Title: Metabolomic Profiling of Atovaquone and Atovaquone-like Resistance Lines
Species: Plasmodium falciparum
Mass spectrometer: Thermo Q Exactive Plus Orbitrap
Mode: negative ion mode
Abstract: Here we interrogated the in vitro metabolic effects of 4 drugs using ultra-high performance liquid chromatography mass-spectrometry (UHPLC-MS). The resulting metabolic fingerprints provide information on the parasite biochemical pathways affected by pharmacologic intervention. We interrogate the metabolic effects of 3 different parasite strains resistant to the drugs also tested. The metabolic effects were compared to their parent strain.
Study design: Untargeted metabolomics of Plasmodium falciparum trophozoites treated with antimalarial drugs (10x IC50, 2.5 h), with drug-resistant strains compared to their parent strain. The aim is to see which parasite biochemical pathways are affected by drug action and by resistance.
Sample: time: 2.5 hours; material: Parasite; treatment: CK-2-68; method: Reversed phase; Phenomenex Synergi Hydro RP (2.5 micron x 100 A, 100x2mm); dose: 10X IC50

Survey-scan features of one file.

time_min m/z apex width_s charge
1.22 665.223 2.9e5 2 -
1.22 268.104 2.8e5 2 -
1.22 161.045 2.8e5 2 -
1.22 89.024 2.6e5 2 -
1.22 348.121 2.6e5 3 -
1.22 146.059 2.4e5 3 -
1.22 189.088 1.8e5 3 -
1.22 421.116 1.7e5 3 -
1.22 95.025 1.5e5 5 -
1.22 277.115 1.3e5 3 -
1.22 415.184 1.3e5 5 -
1.22 237.051 1.2e5 7 -
1.22 307.115 1.1e5 8 -
1.22 651.208 1.0e5 2 -
1.22 334.125 1.0e5 3 -
1.23 298.114 6.9e5 3 -
1.23 513.146 6.7e5 4 1
1.23 215.104 6.3e5 2 1
1.23 757.253 4.1e5 3 1
1.23 367.172 3.2e5 5 -
1.23 205.083 2.8e5 5 -
1.23 291.131 2.4e5 3 -
1.23 228.099 2.3e5 5 -
1.23 357.151 1.6e5 2 -
1.23 443.182 1.3e5 4 -
1.23 342.134 1.1e5 5 -
1.24 494.194 2.0e5 6 -
1.24 236.573 1.9e5 3 -
1.24 237.155 1.8e5 2 -
1.24 237.025 1.6e5 5 -
1.24 413.171 1.4e5 4 -
1.24 368.150 1.2e5 6 -
1.24 333.079 1.2e5 6 -
1.24 452.147 1.1e5 5 -
1.24 237.039 1.1e5 9 -
1.25 397.183 2.1e5 6 -
1.25 237.044 1.9e5 3 -
1.26 237.016 1.6e5 9 -
1.26 237.045 1.6e5 10 3
1.26 237.143 1.2e5 3 -
1.26 93.971 1.1e5 5 -
1.27 507.186 1.4e5 6 -
1.27 310.114 1.1e5 7 -
1.27 545.213 1.0e5 6 -
1.28 215.104 5.5e5 3 -
1.28 657.269 4.7e5 6 1
1.28 113.024 3.8e5 4 -
1.28 312.130 2.6e5 7 -
1.28 131.035 1.3e5 9 -
1.28 269.088 1.2e5 7 -
1.28 337.017 1.1e5 7 -
1.28 237.613 1.0e5 6 -
1.29 89.024 5.8e5 7 -
1.29 119.035 5.3e5 6 -
1.29 161.045 4.9e5 8 1
1.29 101.024 3.5e5 4 -
1.29 143.035 3.4e5 8 -
1.29 163.061 2.2e5 6 -
1.29 119.054 1.0e5 8 -
1.30 361.135 1.8e5 6 -
1.30 227.077 1.3e5 9 -
1.30 363.151 2.8e5 6 -
1.30 164.039 1.4e5 7 -
1.30 240.084 1.3e5 8 -
1.31 101.024 2.8e5 5 -
1.31 237.027 2.2e5 5 -
1.31 447.166 1.1e5 7 -
1.31 93.971 9.2e4 5 -
1.33 616.209 7.5e5 5 1
1.33 116.928 5.8e5 9 -
1.34 602.237 7.3e5 5 1
1.34 219.045 1.6e5 13 -
1.34 149.045 1.6e5 17 -
1.34 237.047 1.5e5 6 -
1.34 237.155 1.4e5 6 -
1.34 122.985 1.1e5 2 -
1.34 274.141 1.0e5 10 -
1.35 328.128 3.2e5 8 1
1.35 228.064 2.3e5 2 -
1.35 96.970 1.8e5 4 -
1.35 600.221 1.6e5 6 1
1.35 294.119 1.3e5 9 -
1.36 301.117 1.1e5 8 -
1.37 320.075 7.5e5 8 -
1.37 603.223 6.0e5 7 -
1.37 422.143 5.0e5 6 1
1.37 237.130 2.2e5 6 -
1.37 364.138 2.2e5 6 -
1.37 799.276 2.0e5 4 -
1.37 450.168 1.2e5 5 -
1.37 785.302 1.2e5 5 -
1.38 744.243 2.1e5 7 1
1.38 786.290 1.1e5 7 -
1.39 286.081 1.6e5 10 -
1.39 458.181 9.4e4 7 -
1.40 217.048 5.6e5 13 1
1.40 297.122 4.8e5 7 -
1.40 228.064 3.8e5 9 1
1.40 387.145 3.5e5 6 1
1.40 505.157 2.7e5 7 -
1.40 353.088 1.5e5 8 -
1.40 702.196 1.1e5 6 1
1.41 170.022 3.8e5 12 -
1.41 270.111 1.7e5 11 -
1.41 370.140 1.1e5 8 -
1.42 371.137 4.7e5 7 1
1.42 203.104 1.5e5 5 -
1.42 647.163 1.3e5 6 -
1.42 689.210 1.1e5 7 1
1.42 196.059 9.9e4 10 -
1.43 296.135 5.7e5 6 1
1.43 464.097 4.2e5 8 1
1.43 400.093 2.8e5 13 -
1.43 608.212 1.9e5 8 1
1.43 502.161 1.8e5 12 -
1.43 122.985 1.6e5 9 -
1.43 399.198 1.5e5 4 -
1.43 243.076 1.5e5 9 -
1.44 506.144 4.7e5 7 -
1.44 281.105 3.9e5 5 1
1.44 244.130 2.5e5 6 1
1.45 191.073 3.4e5 5 1
1.45 280.108 1.1e5 5 -
1.45 583.158 1.1e5 9 -
1.45 280.035 1.1e5 15 -
1.45 285.119 9.3e4 6 -
1.46 131.046 5.2e5 11 1
1.46 250.129 2.5e5 5 -
1.46 278.124 2.2e5 7 -
1.46 146.065 1.8e5 5 -
1.46 154.062 1.8e5 6 -
1.46 353.126 1.4e5 4 1
1.46 282.119 1.2e5 8 -
1.47 405.081 2.4e5 8 1
1.47 104.035 2.2e5 7 -
1.47 154.027 1.9e5 11 -
1.47 303.013 1.5e5 9 -
1.47 507.148 1.5e5 9 -
1.48 369.188 1.2e5 5 -
1.48 263.094 1.2e5 5 -
1.48 281.135 9.4e4 5 -
1.49 324.083 7.1e5 10 1
1.49 237.989 1.6e5 9 -
1.49 276.085 1.6e5 6 -
1.49 146.065 1.3e5 4 -
1.49 145.098 1.1e5 26 -
1.50 351.177 1.0e5 6 1
1.51 316.151 1.3e5 5 -
1.51 309.130 1.2e5 8 -
1.51 304.018 1.1e5 7 -
1.52 304.080 3.2e5 6 1
1.52 406.148 1.1e5 5 -
1.53 209.067 5.3e5 7 1
1.53 251.113 1.1e5 4 -
1.54 283.105 2.3e5 5 1
1.54 199.038 2.0e5 6 -
1.55 526.172 1.6e5 6 1
1.55 229.083 1.5e5 7 -
1.55 598.250 1.3e5 7 1
1.57 296.135 4.8e5 7 -
1.57 279.073 3.5e5 7 -
1.57 96.970 3.2e5 14 -
1.57 381.141 1.8e5 6 1
1.57 276.109 1.1e5 5 -
1.57 208.119 1.1e5 7 -
1.57 184.059 1.0e5 8 -
1.58 376.153 3.3e5 6 1
1.58 214.049 3.0e5 7 1
1.58 274.061 1.5e5 7 1
1.58 337.136 1.4e5 5 -
1.58 193.072 1.3e5 10 -
1.58 271.107 1.2e5 3 -
1.58 554.244 1.0e5 5 1
1.59 212.060 2.7e5 6 -
1.59 280.078 2.7e5 7 1
1.59 402.199 2.5e5 7 1
1.59 497.186 1.3e5 8 1
1.62 282.156 2.8e5 6 1
1.63 211.001 6.6e5 10 1
1.63 393.071 1.6e5 9 1
1.64 271.022 4.4e5 10 1
1.64 267.133 4.3e5 5 1
1.65 96.970 3.6e5 4 -
1.65 292.140 1.7e5 5 1
1.65 291.073 1.7e5 6 -
1.66 311.138 5.8e5 6 1
1.66 310.151 3.5e5 9 1
1.66 388.153 1.8e5 6 1
1.66 286.061 1.8e5 7 1
1.66 308.135 1.1e5 6 -
1.66 160.061 1.1e5 6 -
1.67 279.133 4.8e5 5 1
1.67 226.049 2.7e5 7 1
1.67 224.060 2.5e5 6 1
1.67 393.141 9.8e4 6 -
1.68 292.078 3.1e5 7 1
1.68 361.136 1.1e5 5 1
1.70 294.156 3.1e5 7 1
1.74 211.082 1.2e5 7 -
1.78 96.970 4.9e5 23 -
